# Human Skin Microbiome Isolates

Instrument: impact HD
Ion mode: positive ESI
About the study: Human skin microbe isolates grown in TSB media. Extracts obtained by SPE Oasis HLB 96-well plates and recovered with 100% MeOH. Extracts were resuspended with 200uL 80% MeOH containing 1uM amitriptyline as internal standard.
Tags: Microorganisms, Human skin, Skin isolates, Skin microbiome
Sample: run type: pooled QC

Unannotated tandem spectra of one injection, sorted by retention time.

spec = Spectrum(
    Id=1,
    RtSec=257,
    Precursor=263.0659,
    mass=[263.0656,235.0684,219.0725,132.0156,206.0636,234.0609,208.0552,217.0558,207.0703,190.0435,236.0700,180.0579,218.0638,220.0749],
    y=[100,33,19,12,10,9,7,5,5,5,4,4,3,3]
)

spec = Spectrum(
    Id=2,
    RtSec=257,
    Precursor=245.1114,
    mass=[154.0480,120.0504,178.0101,235.0677,148.9854,124.0567,130.9736,132.0149,206.0653,70.0259,111.9958,208.0567,172.0893,234.0615],
    y=[100,91,60,58,48,46,43,40,29,26,25,25,24,24]
)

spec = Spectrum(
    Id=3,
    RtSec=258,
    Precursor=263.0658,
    mass=[263.0657,235.0687,219.0722,132.0157,206.0636,234.0604,208.0556,207.0705,217.0560,180.0573,190.0426,236.0723,220.0760,218.0630],
    y=[100,38,22,14,12,12,8,5,5,5,5,5,3,3]
)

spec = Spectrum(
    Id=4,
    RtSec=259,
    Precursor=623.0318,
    mass=[540.0040,623.0314,477.9856,558.0150,393.9632,475.9904,455.9829,413.9717,415.9670,331.9438,541.0051,289.9295,351.9515,457.9790],
    y=[100,92,39,32,23,22,19,15,12,12,9,7,7,6]
)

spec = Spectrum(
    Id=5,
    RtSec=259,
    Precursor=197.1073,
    mass=[154.0481,124.0824,98.0264,197.1082,70.0259,169.1074,141.1122,125.0388,155.0509,72.0423,100.0420,153.0400,111.9974,150.9416],
    y=[100,50,49,44,36,33,14,12,10,10,8,8,6,6]
)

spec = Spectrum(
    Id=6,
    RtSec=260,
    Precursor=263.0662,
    mass=[263.0654,235.0686,219.0723,132.0154,206.0631,234.0610,208.0559,217.0575,207.0703,236.0710,190.0430,180.0579,220.0751,218.0635],
    y=[100,40,21,12,12,11,6,5,5,4,4,4,2,2]
)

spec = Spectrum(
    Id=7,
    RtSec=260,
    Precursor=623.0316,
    mass=[540.0043,623.0318,477.9853,558.0150,475.9901,393.9631,455.9817,415.9655,413.9703,331.9428,541.0044,351.9501,289.9303,353.9453],
    y=[100,90,37,34,24,23,20,15,14,12,11,8,8,6]
)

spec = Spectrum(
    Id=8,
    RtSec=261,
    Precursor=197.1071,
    mass=[154.0471,98.0259,124.0829,197.1076,169.1090,70.0259,72.0421,153.0396,141.1134,100.0418,148.9864,122.0551,111.9958,180.0789],
    y=[100,56,56,49,34,33,14,12,11,9,8,8,8,8]
)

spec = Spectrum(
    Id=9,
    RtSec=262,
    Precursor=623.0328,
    mass=[540.0038,623.0309,477.9854,558.0152,475.9895,393.9623,455.9817,413.9706,415.9658,331.9434,541.0076,351.9506,289.9303,457.9777],
    y=[100,86,39,32,24,22,21,15,14,11,10,9,7,6]
)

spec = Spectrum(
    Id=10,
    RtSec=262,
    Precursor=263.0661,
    mass=[263.0659,235.0687,219.0720,206.0628,234.0615,132.0165,217.0553,130.9719,207.0707,208.0559,190.0430,180.0581,148.9850,236.0726],
    y=[100,36,20,12,11,10,6,6,6,5,4,4,4,3]
)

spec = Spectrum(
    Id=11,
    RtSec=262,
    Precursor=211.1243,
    mass=[154.0475,98.0270,211.1258,138.0998,70.0268,183.1266,86.0609,114.0602,153.0382,194.0933,127.0567,155.1276,92.9876,130.9747],
    y=[100,67,66,55,53,34,24,22,17,13,13,11,10,9]
)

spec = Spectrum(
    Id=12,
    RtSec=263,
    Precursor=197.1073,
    mass=[154.0485,98.0267,70.0266,197.1083,124.0813,169.1101,153.0397,72.0424,141.1097,155.0508,180.0769,98.9420,195.0943,100.0415],
    y=[100,48,43,40,35,28,21,14,11,7,7,6,6,6]
)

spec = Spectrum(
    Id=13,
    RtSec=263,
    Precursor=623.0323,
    mass=[540.0039,623.0316,477.9854,558.0153,393.9630,475.9884,455.9818,415.9670,413.9702,331.9423,541.0049,351.9514,289.9291,457.9774],
    y=[100,89,40,34,26,26,20,15,15,12,10,9,8,6]
)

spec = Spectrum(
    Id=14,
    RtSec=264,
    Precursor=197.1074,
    mass=[154.0478,70.0264,98.0264,124.0826,197.1076,169.1090,153.0407,155.0563,72.0421,111.9953,141.1109,100.0436,98.9414,132.9293],
    y=[100,39,38,34,28,25,15,12,12,11,8,7,7,6]
)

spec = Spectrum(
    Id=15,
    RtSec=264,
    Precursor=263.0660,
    mass=[263.0662,235.0686,219.0730,206.0639,130.9726,132.0160,234.0624,148.9873,207.0710,208.0538,246.0617,167.0004,190.0429,220.0763],
    y=[100,41,22,16,15,13,12,10,7,6,5,5,4,4]
)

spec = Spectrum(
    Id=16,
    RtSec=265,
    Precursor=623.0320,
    mass=[540.0038,623.0310,477.9844,558.0151,475.9897,393.9629,455.9827,415.9660,413.9695,331.9430,351.9505,541.0058,289.9291,457.9787],
    y=[100,89,39,35,26,21,18,15,14,11,9,9,7,6]
)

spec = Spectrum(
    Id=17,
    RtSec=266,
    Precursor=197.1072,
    mass=[154.0481,124.0833,70.0271,169.1079,197.1076,98.0265,153.0393,72.0434,141.1117,100.0429,151.0970,98.9421,126.0136,155.0518],
    y=[100,43,40,38,38,35,19,16,12,11,6,6,6,6]
)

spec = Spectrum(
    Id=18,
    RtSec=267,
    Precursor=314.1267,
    mass=[268.0815,269.0862,212.0866,286.0902,184.0891,130.9737,256.2477,223.0299,205.0210],
    y=[100,16,12,6,5,4,4,4,3]
)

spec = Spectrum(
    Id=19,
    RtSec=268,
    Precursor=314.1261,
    mass=[268.0819,269.0861,212.0878,286.0932,184.0906],
    y=[100,12,10,9,5]
)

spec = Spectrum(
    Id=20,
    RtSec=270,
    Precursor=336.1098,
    mass=[336.1099,130.9725,308.0762,148.9842,309.0870],
    y=[100,12,8,7,5]
)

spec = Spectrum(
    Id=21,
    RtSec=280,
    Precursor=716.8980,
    mass=[247.0577,176.0140,201.1030,86.0605,286.1265,129.0732,433.1353,229.0996,231.0612,415.1223,258.0939,369.1295,219.0612,248.0603],
    y=[100,68,64,61,47,47,39,34,27,22,22,21,21,19]
)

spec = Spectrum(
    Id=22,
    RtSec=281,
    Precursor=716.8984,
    mass=[247.0581,176.0147,201.1033,86.0604,433.1316,318.1005,229.0989,219.0592,286.1270,129.0742,258.0930,415.1223,284.1453,300.1447],
    y=[100,88,66,59,51,39,35,31,29,27,24,23,23,23]
)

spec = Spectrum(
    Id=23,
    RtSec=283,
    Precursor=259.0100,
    mass=[130.9726,148.9859,166.9981,112.9596,98.9417,166.9543,184.9639,120.0524,100.9584,223.0322,136.0460,186.9623,234.0605],
    y=[100,71,32,13,10,9,6,5,5,4,4,3,3]
)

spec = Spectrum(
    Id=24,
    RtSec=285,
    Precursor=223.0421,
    mass=[208.9914,207.0118,190.9790,150.9974,196.9552,169.0111,209.9912,191.9793,214.9679,210.9902,192.9781,130.9751,164.9615,208.0134],
    y=[100,73,56,10,8,8,8,8,8,7,6,5,5,5]
)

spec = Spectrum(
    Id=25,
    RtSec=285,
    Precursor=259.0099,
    mass=[130.9726,148.9856,166.9976,98.9415,185.0095,184.9657,86.9405,98.0291,116.9542,136.0463,100.9584,223.0274,186.9657,166.9527],
    y=[100,65,40,14,7,6,6,5,5,5,4,4,4,4]
)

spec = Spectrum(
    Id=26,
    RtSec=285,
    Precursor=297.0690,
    mass=[283.0161,266.9855,225.0251,281.0366,265.0046,267.9833,248.9733,284.0175,285.0118,207.0118,268.9840,266.0062,226.0244,73.0090],
    y=[100,77,44,43,36,26,20,18,16,14,11,9,8,7]
)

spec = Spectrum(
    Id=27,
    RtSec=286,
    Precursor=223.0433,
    mass=[208.9916,190.9790,207.0117,209.9908,130.9721,169.0104,150.9968,91.0217,191.9786,210.9899,192.9809,73.0086,196.9546,149.0176],
    y=[100,76,55,12,11,10,9,9,7,7,6,6,5,5]
)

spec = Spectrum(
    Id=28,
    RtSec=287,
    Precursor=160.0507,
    mass=[130.0365,143.0473,115.0230,160.0486,132.0515,117.0269,82.9440,92.9857,131.0410,111.9975,116.0237,142.0379,148.9872,83.9785],
    y=[100,29,27,21,19,18,10,9,9,7,6,5,4,4]
)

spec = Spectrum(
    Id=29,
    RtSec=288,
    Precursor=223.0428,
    mass=[208.9918,207.0119,190.9798,169.0118,73.0081,209.9940,210.9897,208.0142,130.9728,191.9782,180.9577,164.9644,150.9973,74.9886],
    y=[100,72,63,16,13,12,9,9,8,7,6,5,5,5]
)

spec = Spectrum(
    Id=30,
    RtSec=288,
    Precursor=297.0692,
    mass=[283.0166,266.9835,265.0037,225.0246,281.0377,284.0186,285.0129,268.9791,267.9885,248.9719,73.0085,227.0044,226.0255,246.9952],
    y=[100,87,40,38,34,24,23,21,16,14,10,10,9,7]
)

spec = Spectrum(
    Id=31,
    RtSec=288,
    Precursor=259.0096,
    mass=[130.9723,148.9861,166.9983,112.9594,98.9414,186.9617,91.0194],
    y=[100,72,40,13,10,5,4]
)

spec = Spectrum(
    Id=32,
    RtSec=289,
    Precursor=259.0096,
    mass=[130.9725,148.9853,166.9985,112.9598,166.9543,98.9435,100.9566,82.9437,116.9543,184.9682,186.9634],
    y=[100,56,33,17,8,7,5,5,5,4,3]
)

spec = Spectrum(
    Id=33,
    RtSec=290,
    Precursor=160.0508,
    mass=[130.0366,160.0508,132.0519,115.0228,131.0408,143.0454,92.9858,117.0268,74.9710,103.0215,158.0344],
    y=[100,23,20,17,15,15,14,9,9,7,5]
)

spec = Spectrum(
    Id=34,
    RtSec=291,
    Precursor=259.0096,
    mass=[130.9723,148.9859,166.9981,98.9428,116.9536,223.0274,100.9589,112.9573,184.9689,166.9521,118.9719,186.9636,86.9378,107.0156],
    y=[100,85,31,13,9,8,8,7,7,6,6,5,5,4]
)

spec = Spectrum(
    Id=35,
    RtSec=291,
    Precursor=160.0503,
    mass=[130.0358,160.0495,143.0455,132.0528,92.9858,117.0272,115.0248,142.0370,148.9828,131.0434,83.9813,141.0308],
    y=[100,41,38,24,18,16,14,8,8,7,7,5]
)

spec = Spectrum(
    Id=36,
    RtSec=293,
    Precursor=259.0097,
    mass=[130.9729,148.9863,166.9988,112.9602,184.9671,166.9523,98.9404,202.9791,223.0289,100.9567,116.9578,136.0507],
    y=[100,67,20,11,9,9,7,4,4,3,3,3]
)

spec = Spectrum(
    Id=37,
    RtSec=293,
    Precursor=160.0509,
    mass=[130.0356,115.0237,143.0460,160.0501,132.0524,117.0263,92.9860,142.0347,131.0420,82.9438,111.9964,120.0246,130.9694,158.0413],
    y=[100,44,34,33,27,25,17,11,9,7,6,5,5,5]
)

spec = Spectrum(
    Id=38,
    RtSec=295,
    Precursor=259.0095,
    mass=[130.9727,148.9859,166.9982,112.9605,98.9407,166.9532,100.9581,184.9637,223.0315,136.0454],
    y=[100,57,29,10,6,5,4,4,4,4]
)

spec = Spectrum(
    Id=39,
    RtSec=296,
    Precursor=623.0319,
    mass=[540.0042,623.0313,477.9862,558.0142,475.9901,393.9630,455.9821,413.9700,415.9666,331.9435,541.0051,289.9296,351.9508,287.9340],
    y=[100,82,38,29,25,21,20,15,13,12,10,9,8,5]
)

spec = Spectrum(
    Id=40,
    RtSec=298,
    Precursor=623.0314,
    mass=[540.0035,623.0311,477.9847,558.0146,475.9899,393.9624,455.9827,415.9652,413.9700,331.9435,541.0064,351.9505,457.9791,353.9451],
    y=[100,81,38,35,23,22,21,15,15,13,9,8,7,7]
)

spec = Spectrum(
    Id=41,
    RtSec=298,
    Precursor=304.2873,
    mass=[91.0194,212.2173,304.2865,213.2221,92.0227],
    y=[100,85,62,10,5]
)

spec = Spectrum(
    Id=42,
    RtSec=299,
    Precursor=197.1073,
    mass=[154.0470,98.0255,124.0832,197.1064,70.0263,153.0399,169.1096,72.0412,100.0420,141.1124,137.0445,111.9983,125.0861,195.0963],
    y=[100,57,36,31,27,26,25,19,14,10,8,7,6,6]
)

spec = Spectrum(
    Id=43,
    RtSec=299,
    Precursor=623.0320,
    mass=[540.0036,623.0327,477.9845,558.0159,475.9889,393.9626,455.9814,413.9708,415.9656,331.9427,541.0062,351.9503,289.9295,457.9768],
    y=[100,79,35,34,25,25,19,17,16,13,10,8,7,7]
)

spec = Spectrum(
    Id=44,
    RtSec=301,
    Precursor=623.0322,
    mass=[540.0029,623.0311,477.9847,558.0151,393.9634,475.9889,455.9816,413.9701,415.9655,331.9425,351.9506,541.0051,289.9291,457.9780],
    y=[100,80,37,32,24,21,19,16,12,12,9,9,7,6]
)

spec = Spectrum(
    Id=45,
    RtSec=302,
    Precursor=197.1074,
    mass=[154.0474,98.0264,197.1071,169.1093,70.0266,124.0830,153.0384,72.0434,100.0433,137.0433,155.0503,152.0808,180.0793,111.9927],
    y=[100,50,40,39,35,30,24,20,13,13,8,7,7,6]
)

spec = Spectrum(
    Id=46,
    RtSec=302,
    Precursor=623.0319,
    mass=[540.0035,623.0316,477.9848,558.0157,393.9633,475.9894,455.9831,413.9702,415.9670,331.9436,351.9498,541.0073,289.9288,457.9775],
    y=[100,83,37,35,26,23,19,15,15,12,9,9,7,6]
)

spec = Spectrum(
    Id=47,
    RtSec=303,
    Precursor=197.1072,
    mass=[154.0474,124.0820,98.0265,169.1090,197.1069,70.0260,137.0422,100.0425,153.0393,72.0410,155.0539,130.9738,180.0777],
    y=[100,48,35,28,26,22,12,10,9,9,6,5,4]
)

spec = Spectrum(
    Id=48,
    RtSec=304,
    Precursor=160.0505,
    mass=[130.0361,160.0505,115.0232,143.0444,132.0522,117.0262,92.9851,142.0373,131.0439,82.9435,140.0235,158.0369,133.0518,116.0196],
    y=[100,35,21,19,18,13,9,9,7,6,6,5,5,5]
)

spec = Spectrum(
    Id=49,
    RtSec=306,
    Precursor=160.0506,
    mass=[130.0361,143.0450,160.0502,92.9855,132.0519,115.0235,117.0269,131.0401,82.9437,112.9609,142.0359],
    y=[100,36,24,21,14,14,13,8,7,6,5]
)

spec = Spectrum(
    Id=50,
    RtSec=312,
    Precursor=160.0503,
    mass=[130.0362,117.0278,143.0454,132.0512,160.0519,92.9867,131.0397,158.0357,142.0374,131.0213,91.0191,115.0231,130.9723,148.9861],
    y=[100,33,31,27,24,13,12,10,9,8,7,6,6,5]
)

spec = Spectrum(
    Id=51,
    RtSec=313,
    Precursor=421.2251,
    mass=[130.9730,148.9862,421.2234,146.9561,321.1304,112.9598,166.9995,221.0363,322.1356,391.9667,98.9413,131.9774,118.9715,413.9713],
    y=[100,99,90,56,39,28,26,25,18,18,17,16,15,14]
)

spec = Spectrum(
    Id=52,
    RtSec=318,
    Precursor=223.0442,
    mass=[208.9921,207.0115,190.9792,209.9915,169.0120,130.9727,191.9801,192.9777,210.9909,196.9550,136.9787,210.9759,73.0079,150.9969],
    y=[100,71,55,16,14,10,10,10,7,6,6,5,5,4]
)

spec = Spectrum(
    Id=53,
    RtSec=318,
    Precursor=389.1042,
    mass=[225.0243,299.0484,223.0445,226.0251,207.0125,281.0372,227.0195,149.0182,167.0305,300.0505,224.0456,283.0171,301.0463,284.9945],
    y=[100,36,35,23,20,10,10,9,9,8,8,5,4,4]
)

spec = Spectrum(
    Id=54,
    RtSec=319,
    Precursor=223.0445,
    mass=[208.9924,190.9783,207.0121,169.0094,151.0023,98.9433,208.0126,209.9914],
    y=[100,55,54,15,8,7,7,6]
)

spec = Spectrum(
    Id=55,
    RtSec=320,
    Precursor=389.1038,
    mass=[225.0243,223.0444,299.0488,226.0255,207.0122,281.0356,227.0195,300.0491,149.0183,167.0313,224.0449,283.0159,301.0461,208.0147],
    y=[100,36,35,23,22,12,12,11,11,11,9,5,4,4]
)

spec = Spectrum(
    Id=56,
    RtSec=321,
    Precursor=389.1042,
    mass=[225.0246,223.0455,299.0490,226.0245,207.0123,167.0316,281.0400,227.0170,149.0194,224.0431,301.0446,130.9713,266.9827,300.0526],
    y=[100,38,30,21,16,12,11,9,9,5,5,4,4,4]
)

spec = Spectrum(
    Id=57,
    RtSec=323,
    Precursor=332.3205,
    mass=[240.2514,332.3195,91.0198,241.2542,92.0244],
    y=[100,76,71,24,6]
)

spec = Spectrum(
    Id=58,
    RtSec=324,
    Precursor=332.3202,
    mass=[240.2507,91.0193,332.3203,241.2526,148.9836,330.3293,130.9706,92.0203],
    y=[100,83,78,10,7,4,4,4]
)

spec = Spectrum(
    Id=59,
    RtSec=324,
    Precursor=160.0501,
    mass=[130.0362,160.0495,143.0455,117.0263,115.0214,92.9876,132.0507,142.0385,91.0234],
    y=[100,44,38,22,14,9,6,6,5]
)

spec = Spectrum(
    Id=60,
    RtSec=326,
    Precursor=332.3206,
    mass=[240.2507,332.3206,91.0192,241.2559,148.9844,133.0735],
    y=[100,83,76,13,6,5]
)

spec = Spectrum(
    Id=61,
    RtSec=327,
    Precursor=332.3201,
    mass=[91.0194,240.2524,332.3209,241.2543,130.9733,166.9975],
    y=[100,72,68,10,5,5]
)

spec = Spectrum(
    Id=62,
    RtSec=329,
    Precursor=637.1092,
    mass=[637.1090,283.2480,311.2758],
    y=[100,13,4]
)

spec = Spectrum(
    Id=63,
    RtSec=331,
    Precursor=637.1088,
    mass=[637.1085,283.2488,635.2388,311.2829,619.1031,635.3102],
    y=[100,12,6,5,4,4]
)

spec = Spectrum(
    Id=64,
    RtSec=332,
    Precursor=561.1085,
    mass=[561.1095,263.1269,559.2838],
    y=[100,7,6]
)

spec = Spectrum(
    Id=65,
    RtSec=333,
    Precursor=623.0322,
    mass=[540.0033,623.0317,477.9857,558.0145,455.9821,393.9626,475.9885,413.9696,331.9438,415.9656,351.9503,541.0080,289.9300,457.9782],
    y=[100,84,40,30,23,23,22,15,14,13,10,8,8,7]
)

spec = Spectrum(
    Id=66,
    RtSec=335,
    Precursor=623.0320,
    mass=[540.0038,623.0321,477.9846,558.0149,393.9635,475.9883,455.9822,413.9701,331.9434,415.9658,541.0046,351.9488,457.9765,289.9294],
    y=[100,77,38,34,24,24,19,14,13,12,10,8,7,7]
)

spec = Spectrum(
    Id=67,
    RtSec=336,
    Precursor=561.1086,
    mass=[561.1104,263.1204],
    y=[100,5]
)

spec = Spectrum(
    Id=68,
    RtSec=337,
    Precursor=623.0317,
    mass=[540.0040,623.0320,477.9848,558.0148,393.9626,475.9892,455.9821,415.9654,413.9705,331.9431,541.0067,351.9490,457.9784,289.9297],
    y=[100,94,37,37,23,23,19,16,16,14,11,10,7,7]
)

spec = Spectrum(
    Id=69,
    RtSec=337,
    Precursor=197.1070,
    mass=[154.0476,70.0259,197.1074,98.0253,169.1094,153.0375,124.0828,155.0523,72.0426,180.0791,141.1099,125.0394,121.0476],
    y=[100,37,36,30,25,17,16,14,8,6,6,6,5]
)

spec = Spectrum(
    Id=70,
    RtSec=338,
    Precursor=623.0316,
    mass=[540.0038,623.0323,477.9855,558.0148,393.9627,475.9906,455.9817,413.9703,415.9652,331.9433,351.9506,541.0075,289.9289,457.9774],
    y=[100,82,40,34,26,24,21,16,15,13,12,10,9,8]
)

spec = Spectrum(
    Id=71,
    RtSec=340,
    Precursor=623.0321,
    mass=[540.0042,623.0324,477.9849,558.0146,475.9898,393.9628,455.9826,413.9704,415.9654,331.9424,351.9499,541.0071,457.9776,289.9305],
    y=[100,87,36,31,23,22,19,17,14,12,9,8,6,6]
)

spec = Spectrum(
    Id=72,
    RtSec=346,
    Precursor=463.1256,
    mass=[299.0487,225.0247,223.0448,300.0496,281.0370,226.0254,207.0116,301.0469,284.9962,224.0459,283.0180,227.0209,355.0597,282.0378],
    y=[100,91,54,29,29,20,17,15,13,13,10,10,9,9]
)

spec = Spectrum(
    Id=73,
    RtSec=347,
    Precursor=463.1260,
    mass=[299.0487,225.0244,223.0447,300.0490,281.0370,226.0242,207.0124,301.0467,284.9965,224.0455,227.0207,282.0383,283.0194,266.9832],
    y=[100,91,47,28,25,19,17,16,14,12,11,9,8,7]
)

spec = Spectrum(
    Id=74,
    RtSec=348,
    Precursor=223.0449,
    mass=[208.9920,190.9787,207.0126,209.9928,169.0122,210.9901,208.0099,214.9659,192.9741,73.0095,118.9667,150.9999],
    y=[100,66,63,14,13,13,9,8,8,7,6,6]
)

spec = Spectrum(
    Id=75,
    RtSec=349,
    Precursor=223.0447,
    mass=[208.9910,190.9795,207.0123,209.9912,169.0112,210.9862,208.0124,150.9972,191.9787,182.0633,162.9428,192.9821,167.0314,180.9611],
    y=[100,70,57,11,10,9,9,6,6,5,5,5,4,4]
)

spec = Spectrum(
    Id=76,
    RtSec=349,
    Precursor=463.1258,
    mass=[299.0485,225.0242,223.0448,300.0493,281.0364,226.0257,207.0118,301.0474,284.9951,224.0461,227.0214,282.0370,283.0185,167.0314],
    y=[100,87,52,32,22,20,17,17,12,11,10,10,8,7]
)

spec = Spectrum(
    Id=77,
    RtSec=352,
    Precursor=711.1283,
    mass=[711.1300,537.4860,231.0610,129.0730,538.4869,201.1006,302.1025,399.1229,417.1311,519.2622,708.3616],
    y=[100,22,7,5,5,4,3,3,3,3,2]
)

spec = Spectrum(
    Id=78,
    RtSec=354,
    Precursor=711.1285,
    mass=[711.1292,537.4835,231.0632,201.1041,538.4879,86.0608,519.2598,129.0712,120.9980,243.1262,311.2892,399.1306,417.1332,284.1482],
    y=[100,11,6,6,3,3,3,2,2,2,2,2,2,2]
)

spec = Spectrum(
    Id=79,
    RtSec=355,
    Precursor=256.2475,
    mass=[256.2476,88.0404,102.0585,116.0771,130.0964,111.0483,144.1102,97.0652,148.9857,74.0228,86.0270,95.0538,172.1426],
    y=[100,12,12,6,2,2,2,2,2,1,1,1,1]
)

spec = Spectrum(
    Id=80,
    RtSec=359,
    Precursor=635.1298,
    mass=[635.1300,633.4539,353.2558,304.2474,633.1584,357.0622,354.2616,618.1254,311.2845,283.2507,537.4802],
    y=[100,16,11,4,2,2,2,1,1,1,1]
)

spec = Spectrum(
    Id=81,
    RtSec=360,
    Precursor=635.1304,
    mass=[635.1285,633.4525,353.2565,304.2475,354.2609,283.2491,633.1600,311.2827,617.1287,206.0928,355.0565],
    y=[100,8,8,3,3,2,2,2,2,1,1]
)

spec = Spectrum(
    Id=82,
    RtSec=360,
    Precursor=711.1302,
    mass=[711.1284,537.4840,231.0624,201.1040,538.4789,709.1442,429.2582],
    y=[100,15,7,5,5,4,3]
)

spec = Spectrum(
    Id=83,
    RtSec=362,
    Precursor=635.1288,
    mass=[635.1308,633.4565,283.2514,633.1503,357.0599,632.4606,255.2101],
    y=[100,25,8,6,3,3,3]
)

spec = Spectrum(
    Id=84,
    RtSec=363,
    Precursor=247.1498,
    mass=[124.0575,148.0608,154.0477,120.0528,98.0259,107.0286,165.0873,125.0412,125.0640],
    y=[100,30,19,12,11,7,6,5,4]
)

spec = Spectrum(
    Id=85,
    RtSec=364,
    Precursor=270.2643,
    mass=[270.2636,102.0584,88.0402,100.0444,228.2139,268.2503],
    y=[100,12,7,5,5,5]
)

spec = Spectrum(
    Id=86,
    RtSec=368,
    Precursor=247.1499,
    mass=[124.0572,148.0600,120.0497,154.0470,165.0897,83.0250,98.0258,107.0313,70.0256],
    y=[100,31,25,22,14,7,6,5,4]
)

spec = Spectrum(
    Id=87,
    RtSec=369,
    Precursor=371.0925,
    mass=[284.9957,299.0497,266.9839,268.9649,73.0090,167.0319,285.9958,286.9933,283.0197,281.0368,267.9828,303.0096,301.0468,300.0468],
    y=[100,57,55,31,23,20,19,18,15,14,13,12,10,9]
)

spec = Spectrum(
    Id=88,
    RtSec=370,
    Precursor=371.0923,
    mass=[284.9953,266.9834,299.0500,268.9641,285.9951,73.0080,283.0159,167.0307,286.9936,281.0367,300.0509,303.0061,269.9656,149.0183],
    y=[100,42,38,31,29,23,13,12,11,10,10,9,9,8]
)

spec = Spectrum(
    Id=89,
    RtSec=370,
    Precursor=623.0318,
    mass=[540.0037,623.0319,477.9854,558.0159,393.9619,475.9891,455.9824,415.9661,413.9711,331.9446,351.9522,541.0024,289.9295,457.9794],
    y=[100,89,39,36,24,22,21,15,13,10,8,8,8,7]
)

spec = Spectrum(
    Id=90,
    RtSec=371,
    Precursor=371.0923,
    mass=[284.9953,299.0488,266.9840,268.9642,73.0086,285.9945,283.0160,286.9919,300.0492,167.0312,281.0366,267.9841,303.0060,91.0226],
    y=[100,45,42,32,22,20,14,13,13,12,11,11,10,10]
)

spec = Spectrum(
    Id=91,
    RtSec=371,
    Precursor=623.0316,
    mass=[540.0037,623.0319,477.9854,558.0151,393.9629,475.9886,455.9819,415.9659,413.9694,331.9417,541.0105,351.9517,289.9298,457.9791],
    y=[100,84,36,34,23,19,16,14,14,12,9,8,7,6]
)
